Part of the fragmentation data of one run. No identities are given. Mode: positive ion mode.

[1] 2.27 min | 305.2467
VERY STRONG (> 50 %):
139.0047

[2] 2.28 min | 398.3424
VERY STRONG (> 50 %):
398.3402
MEDIUM (5–20 %):
272.1187 / 338.2624 / 338.9688
WEAK (≤ 5 %):
57.0752

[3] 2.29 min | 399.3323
VERY STRONG (> 50 %):
338.9668 / 399.3334
STRONG (20–50 %):
199.0711 / 256.9635 / 279.2171 / 299.1637
MEDIUM (5–20 %):
180.9782 / 274.9760 / 339.2404
WEAK (≤ 5 %):
88.1127 / 317.1766

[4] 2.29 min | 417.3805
VERY STRONG (> 50 %):
417.3805
STRONG (20–50 %):
297.1927
MEDIUM (5–20 %):
88.1139 / 89.1189 / 195.1067 / 295.1953 / 296.2017 / 297.2055 / 335.1183 / 357.2695 / 399.3193 / 400.2326
WEAK (≤ 5 %):
59.0633 / 123.0436 / 171.1250 / 279.2120 / 297.1646

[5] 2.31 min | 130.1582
VERY STRONG (> 50 %):
130.1581
MEDIUM (5–20 %):
88.1147
WEAK (≤ 5 %):
88.0763

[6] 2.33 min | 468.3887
VERY STRONG (> 50 %):
468.3855
STRONG (20–50 %):
283.1751
MEDIUM (5–20 %):
177.1093 / 451.3813
WEAK (≤ 5 %):
89.0632 / 283.1862 / 451.3596

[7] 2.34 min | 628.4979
VERY STRONG (> 50 %):
628.5013
STRONG (20–50 %):
611.4695
MEDIUM (5–20 %):
329.3092
WEAK (≤ 5 %):
89.0619 / 133.0851 / 177.1133 / 546.3455 / 546.3697

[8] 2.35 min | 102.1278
VERY STRONG (> 50 %):
102.1298
STRONG (20–50 %):
60.0475
MEDIUM (5–20 %):
60.0840
WEAK (≤ 5 %):
58.0681

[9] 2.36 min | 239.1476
VERY STRONG (> 50 %):
239.1440
STRONG (20–50 %):
197.0966
MEDIUM (5–20 %):
105.0343
WEAK (≤ 5 %):
180.9918

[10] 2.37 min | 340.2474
VERY STRONG (> 50 %):
57.0729 / 211.0934
STRONG (20–50 %):
73.0284 / 165.0923 / 170.0836 / 211.1013 / 305.2873 / 322.2148

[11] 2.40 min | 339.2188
VERY STRONG (> 50 %):
219.0589 / 321.2075
STRONG (20–50 %):
158.9954 / 219.0183 / 256.9699
MEDIUM (5–20 %):
98.9756 / 154.1000 / 159.0052 / 279.0233 / 339.2168
WEAK (≤ 5 %):
59.0629

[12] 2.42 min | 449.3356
VERY STRONG (> 50 %):
59.0645 / 376.3276
STRONG (20–50 %):
389.2367
MEDIUM (5–20 %):
346.9998

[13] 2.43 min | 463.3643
VERY STRONG (> 50 %):
403.2135
MEDIUM (5–20 %):
403.2539 / 463.3615

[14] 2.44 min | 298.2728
VERY STRONG (> 50 %):
298.2769
STRONG (20–50 %):
281.1214
MEDIUM (5–20 %):
73.0305 / 87.0497 / 88.1103 / 102.1263 / 131.0708
WEAK (≤ 5 %):
147.0696

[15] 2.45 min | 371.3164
VERY STRONG (> 50 %):
371.3175
STRONG (20–50 %):
59.0642
MEDIUM (5–20 %):
59.0733

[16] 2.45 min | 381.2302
VERY STRONG (> 50 %):
321.2126
MEDIUM (5–20 %):
172.9450 / 216.9350 / 260.9506

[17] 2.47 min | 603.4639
VERY STRONG (> 50 %):
321.2088
STRONG (20–50 %):
483.1646
MEDIUM (5–20 %):
365.2812 / 395.1977 / 437.1737 / 439.1938 / 543.1667 / 543.2177
WEAK (≤ 5 %):
395.1823 / 455.1596

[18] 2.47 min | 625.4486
VERY STRONG (> 50 %):
625.4496
STRONG (20–50 %):
503.1686 / 521.2028 / 565.2074
MEDIUM (5–20 %):
104.1092 / 453.2840 / 503.1418
WEAK (≤ 5 %):
565.1645

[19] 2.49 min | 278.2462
VERY STRONG (> 50 %):
158.0119
STRONG (20–50 %):
98.9769 / 218.0643 / 278.2452
MEDIUM (5–20 %):
218.0354 / 243.1154 / 260.1671 / 261.2336
WEAK (≤ 5 %):
219.1121

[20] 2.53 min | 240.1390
VERY STRONG (> 50 %):
195.1203 / 223.1188 / 240.1394
MEDIUM (5–20 %):
89.0630 / 127.0905

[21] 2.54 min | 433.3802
VERY STRONG (> 50 %):
433.3780
STRONG (20–50 %):
360.2903
MEDIUM (5–20 %):
123.1191 / 416.1951

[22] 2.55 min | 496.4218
VERY STRONG (> 50 %):
496.4147
STRONG (20–50 %):
285.2809 / 479.4044
MEDIUM (5–20 %):
479.3859
WEAK (≤ 5 %):
283.1791

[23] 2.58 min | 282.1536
VERY STRONG (> 50 %):
87.0464 / 88.1137 / 265.2494
STRONG (20–50 %):
73.0350 / 111.0788 / 131.0652 / 162.0031 / 198.1254 / 219.1154 / 219.1248

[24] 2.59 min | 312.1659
VERY STRONG (> 50 %):
239.1492 / 267.1474 / 312.1635
STRONG (20–50 %):
73.0296 / 133.0841 / 183.0975 / 295.2025
MEDIUM (5–20 %):
121.0633 / 161.0856 / 224.1372

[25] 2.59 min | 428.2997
VERY STRONG (> 50 %):
428.3014
STRONG (20–50 %):
271.1572 / 299.1434
MEDIUM (5–20 %):
88.1134 / 100.1168 / 102.1275 / 118.0822 / 121.0635 / 411.1703 / 411.2804
WEAK (≤ 5 %):
233.1861

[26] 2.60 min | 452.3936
VERY STRONG (> 50 %):
435.3610 / 452.3878
MEDIUM (5–20 %):
392.1990

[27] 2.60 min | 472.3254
VERY STRONG (> 50 %):
472.3267
STRONG (20–50 %):
315.1776
MEDIUM (5–20 %):
315.1845
WEAK (≤ 5 %):
121.0628

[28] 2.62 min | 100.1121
VERY STRONG (> 50 %):
55.0567 / 83.0870 / 100.1137

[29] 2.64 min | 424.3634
VERY STRONG (> 50 %):
424.3611
STRONG (20–50 %):
239.1479 / 407.3337
MEDIUM (5–20 %):
88.1149 / 89.0589 / 133.0853 / 239.1647 / 364.0384 / 407.2546
WEAK (≤ 5 %):
243.9961

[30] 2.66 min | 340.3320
VERY STRONG (> 50 %):
211.0961
STRONG (20–50 %):
59.0613 / 323.2979 / 340.3317
MEDIUM (5–20 %):
57.0738 / 73.0308 / 102.0935 / 103.0401 / 113.1366 / 114.9597 / 175.0987 / 213.1305
WEAK (≤ 5 %):
197.1225

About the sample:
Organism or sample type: Homo sapiens
Study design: Study of how chronic exercise training and an acute exercise session affect metabolic risk factors and adipose tissue in overweight adults. Adipose tissue was sampled before and one hour after a 1 h exercise session. Pooled plasma, lipid standards and experiment pools serve as controls.
Material: subcutaneous adipose tissue
Treatment: one hour after acute exercise
Method: QTOF positive mode
Dataset: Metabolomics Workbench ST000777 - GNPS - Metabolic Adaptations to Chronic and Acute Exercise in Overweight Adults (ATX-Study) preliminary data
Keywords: Metabolomics Workbench, ST000777, MS analysis
